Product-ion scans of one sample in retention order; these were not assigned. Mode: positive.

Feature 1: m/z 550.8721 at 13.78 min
mass/charge	Height
177.005	6
223.207	5
294.265	100
295.265	12
296.293	96
297.295	21
298.164	13
300.297	23
327.183	7
370.231	8
393.185	7
465.232	10
479.225	7
504.485	12
506.381	7
522.466	24
531.364	8
532.459	26
533.270	55
534.209	22
534.507	15
535.284	5

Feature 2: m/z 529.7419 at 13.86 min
mass/charge	Height
222.990	51
247.023	41
256.115	33
289.064	32
349.116	58
387.303	37
388.168	89
417.071	72
445.149	60
456.428	48
471.211	37
484.308	44
485.414	58
489.272	43
497.209	38
508.244	75
508.711	100
510.297	41
511.156	40
511.409	65
512.274	87
513.359	39

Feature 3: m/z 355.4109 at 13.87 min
mass/charge	Height
149.094	17
159.119	24
185.098	23
187.099	25
209.061	17
213.105	49
215.118	32
227.168	37
231.131	63
239.123	20
241.159	21
253.182	31
255.197	76
256.130	33
259.114	18
267.156	25
269.115	45
270.265	23
295.227	30
309.207	100
313.073	26
337.146	67

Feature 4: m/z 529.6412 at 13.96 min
mass/charge	Height
270.269	54
271.321	100
272.249	58
284.295	10
301.367	32
302.256	10
313.328	13
349.189	14
411.245	19
448.145	14
456.274	10
469.350	16
483.339	12
493.329	10
495.323	14
502.082	10
510.199	17
510.496	23
511.285	30
512.449	17
513.171	15
524.366	13

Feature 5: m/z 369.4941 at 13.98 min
mass/charge	Height
161.070	20
173.100	15
179.100	18
207.134	30
215.196	26
217.153	43
227.172	18
229.108	17
231.155	21
239.106	18
253.199	16
255.218	33
267.176	14
270.232	27
273.133	26
309.251	27
313.201	16
323.219	100
324.236	22
333.178	18
351.261	68
352.212	17

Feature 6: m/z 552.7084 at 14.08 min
mass/charge	Height
282.263	11
283.262	2
296.310	100
297.277	15
298.340	3
300.240	15
301.232	4
534.529	8

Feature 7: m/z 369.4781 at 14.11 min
mass/charge	Height
173.153	22
187.151	33
213.171	21
215.182	25
217.206	22
227.133	50
229.174	39
231.164	23
245.127	48
255.186	34
269.222	63
270.180	50
271.206	30
273.141	20
281.199	21
309.211	40
313.183	23
323.242	100
324.250	27
349.251	22
351.239	85
352.208	22

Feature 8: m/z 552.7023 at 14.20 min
mass/charge	Height
280.331	3
282.285	8
283.215	3
296.283	100
297.267	16
298.290	15
299.151	5
300.291	14
310.205	3
425.146	3
465.228	6
467.145	3
477.331	55
478.400	17
479.416	4
493.180	3
515.323	7
533.262	7
534.347	18
535.028	3
535.352	13
536.501	6

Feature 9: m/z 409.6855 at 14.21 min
mass/charge	Height
161.032	15
175.176	14
189.012	17
190.041	21
213.099	13
215.126	15
227.059	14
257.120	19
267.119	19
268.113	16
283.160	42
284.106	51
285.182	83
286.201	14
287.179	34
325.173	13
335.244	14
339.201	47
353.258	17
391.199	100
392.215	38
393.249	18

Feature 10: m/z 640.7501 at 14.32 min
mass/charge	Height
283.260	91
284.262	13
331.179	9
382.183	13
391.106	8
553.257	30
554.311	9
555.250	100
556.109	9
556.323	12
579.450	12
581.210	13
599.207	18
603.445	10
605.395	10
606.415	9
620.557	19
621.277	79
622.218	38
622.444	17
623.194	9
623.458	17

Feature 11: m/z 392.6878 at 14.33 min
mass/charge	Height
113.097	11
149.000	100
150.068	10
155.102	5
166.983	30
199.084	9
211.100	7
225.119	7
251.153	8
253.143	8
260.260	8
260.754	5
265.164	6
267.148	21
268.148	68
269.138	27
278.320	6
279.094	48
309.134	11
335.257	10
336.207	6
375.258	13

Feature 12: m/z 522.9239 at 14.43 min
mass/charge	Height
268.313	2
270.323	78
271.269	20
296.325	8
298.334	100
299.331	23
300.336	9
365.105	3
381.276	4
410.363	2
415.241	3
441.241	2
461.336	3
502.866	3

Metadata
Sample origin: Fungi
Instrument: amaZon X
Preparation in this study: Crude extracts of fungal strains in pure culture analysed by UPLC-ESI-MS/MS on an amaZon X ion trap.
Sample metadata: setting: root endosphere isolate; material: crude extract of pure fungal culture; method: UPLC-ESI-MS/MS, amaZon X
Title: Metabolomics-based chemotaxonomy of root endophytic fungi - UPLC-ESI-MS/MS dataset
